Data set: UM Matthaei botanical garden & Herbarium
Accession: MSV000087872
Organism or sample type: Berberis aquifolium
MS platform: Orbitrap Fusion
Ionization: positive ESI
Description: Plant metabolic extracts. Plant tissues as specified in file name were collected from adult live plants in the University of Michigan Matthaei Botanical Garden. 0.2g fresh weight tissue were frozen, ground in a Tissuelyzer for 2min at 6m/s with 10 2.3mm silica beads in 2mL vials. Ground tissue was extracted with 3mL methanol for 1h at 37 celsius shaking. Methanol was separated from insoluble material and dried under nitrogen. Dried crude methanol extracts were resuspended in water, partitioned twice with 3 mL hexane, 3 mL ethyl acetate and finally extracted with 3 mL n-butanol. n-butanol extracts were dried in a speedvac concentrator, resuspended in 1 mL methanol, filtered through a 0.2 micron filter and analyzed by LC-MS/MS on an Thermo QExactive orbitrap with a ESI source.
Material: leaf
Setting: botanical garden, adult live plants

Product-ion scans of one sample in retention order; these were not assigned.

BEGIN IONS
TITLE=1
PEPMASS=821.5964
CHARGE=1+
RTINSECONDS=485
59.0500 5
131.1069 7
177.0885 62
193.1199 100
207.0990 6
209.1512 11
223.1304 60
239.1615 21
253.1404 3
267.1565 4
309.2040 5
339.2131 2
END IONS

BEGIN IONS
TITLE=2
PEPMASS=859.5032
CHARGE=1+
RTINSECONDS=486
110.8577 1
167.1925 1
177.0883 2
339.2144 3
453.6736 2
498.7987 2
543.2778 13
557.2963 13
785.4288 4
796.0651 2
859.5024 100
END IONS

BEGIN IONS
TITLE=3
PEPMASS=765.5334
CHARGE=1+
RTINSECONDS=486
59.0500 4
131.1069 6
177.0885 70
193.1200 64
207.0991 23
223.1304 100
239.1615 7
253.1409 30
267.1574 3
269.1719 20
309.2035 3
339.2134 5
END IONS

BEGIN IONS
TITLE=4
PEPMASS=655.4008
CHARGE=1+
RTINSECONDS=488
171.0146 2
177.0889 2
207.0992 2
220.8903 1
223.1296 1
253.1404 2
345.2426 1
351.1912 1
407.2997 1
477.2845 1
509.3060 20
524.3208 1
547.8048 1
595.3795 43
655.3999 100
END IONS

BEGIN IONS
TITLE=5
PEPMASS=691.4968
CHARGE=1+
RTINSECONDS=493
59.0501 3
131.1071 4
177.0885 100
179.1049 2
193.1199 68
207.0992 29
209.1515 2
223.1304 87
239.1619 4
253.1408 28
265.1778 6
267.1565 3
269.1724 11
295.1881 20
311.2206 2
325.1983 2
341.2314 2
END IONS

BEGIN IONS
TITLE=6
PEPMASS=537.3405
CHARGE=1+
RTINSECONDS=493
52.0603 1
118.1122 1
190.2099 1
281.2953 16
282.2794 38
299.3059 21
300.0629 1
364.7935 1
369.2077 1
537.3372 100
END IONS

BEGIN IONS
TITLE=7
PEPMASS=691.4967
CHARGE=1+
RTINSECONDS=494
59.0500 3
131.1067 4
177.0885 100
179.1046 4
193.1199 74
207.0992 32
209.1143 2
223.1304 86
239.1616 4
253.1409 22
265.1779 6
267.1570 3
269.1723 9
295.1884 20
311.2202 3
325.1979 3
341.2298 4
369.2283 3
END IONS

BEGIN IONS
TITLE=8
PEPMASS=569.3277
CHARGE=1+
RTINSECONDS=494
423.2329 70
509.3062 36
541.3305 2
569.3271 100
END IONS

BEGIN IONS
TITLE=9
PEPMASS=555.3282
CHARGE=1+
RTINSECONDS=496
347.1806 12
389.2266 1
451.2647 3
507.3272 10
555.3297 100
END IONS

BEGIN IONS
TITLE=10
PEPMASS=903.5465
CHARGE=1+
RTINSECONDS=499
135.0806 7
173.0962 10
177.0886 97
191.1069 100
193.1206 10
205.1226 14
207.0993 100
223.1305 32
253.1409 71
283.1523 31
329.1935 46
561.2839 7
645.3417 28
647.3566 7
657.3441 7
677.3664 15
689.3642 11
721.3940 11
END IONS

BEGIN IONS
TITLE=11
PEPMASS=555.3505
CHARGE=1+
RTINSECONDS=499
303.1542 53
377.2269 4
389.2275 100
407.2368 9
421.2534 3
451.2646 13
463.2986 2
493.3122 11
495.2900 4
507.3274 26
END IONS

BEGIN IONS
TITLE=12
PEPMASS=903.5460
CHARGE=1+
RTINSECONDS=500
177.0885 100
191.1068 97
193.1196 14
205.1224 16
207.0992 100
223.1302 41
253.1409 82
283.1514 32
329.1930 21
559.2668 14
561.2837 14
591.2926 10
605.3123 10
635.3210 10
645.3402 24
677.3655 14
689.3653 13
721.3906 11
END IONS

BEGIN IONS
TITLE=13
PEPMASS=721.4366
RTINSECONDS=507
313.2737 4
317.1789 12
321.0493 2
335.1906 2
335.2574 2
338.1668 9
347.1719 3
349.1591 45
349.6607 7
396.2530 2
477.2795 100
477.7810 28
END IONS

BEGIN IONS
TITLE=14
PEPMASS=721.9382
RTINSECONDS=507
131.0704 4
133.0861 30
177.1124 13
247.2057 8
291.2320 17
313.2736 6
317.1790 17
335.1904 4
335.2575 8
338.1671 11
338.6682 5
349.1591 54
349.6609 25
350.1617 4
477.2796 100
477.7811 95
478.2827 19
705.4791 12
END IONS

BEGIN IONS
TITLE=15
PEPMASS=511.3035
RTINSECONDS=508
100.9547 1
203.0700 1
263.9896 1
315.0401 2
334.1716 2
349.0723 2
409.6801 1
429.0368 3
447.0435 2
470.1628 46
488.1732 20
511.3035 100
END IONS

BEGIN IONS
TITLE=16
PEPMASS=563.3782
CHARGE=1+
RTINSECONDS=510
59.0498 3
104.0137 3
128.0414 3
131.1070 6
171.9149 3
177.0885 99
193.1201 10
207.0992 100
223.1304 51
253.1408 70
259.0983 3
283.1515 26
299.1837 6
329.1939 26
369.2252 5
425.6939 4
END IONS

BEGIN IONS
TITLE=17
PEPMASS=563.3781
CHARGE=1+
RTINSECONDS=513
58.0441 3
58.0659 3
81.0368 3
82.9151 4
131.1069 4
177.0886 100
193.1199 14
207.0991 90
223.1304 52
251.1245 4
253.1409 71
283.1515 22
329.1941 19
333.8745 6
333.9153 14
358.2856 3
369.2241 4
395.2311 4
END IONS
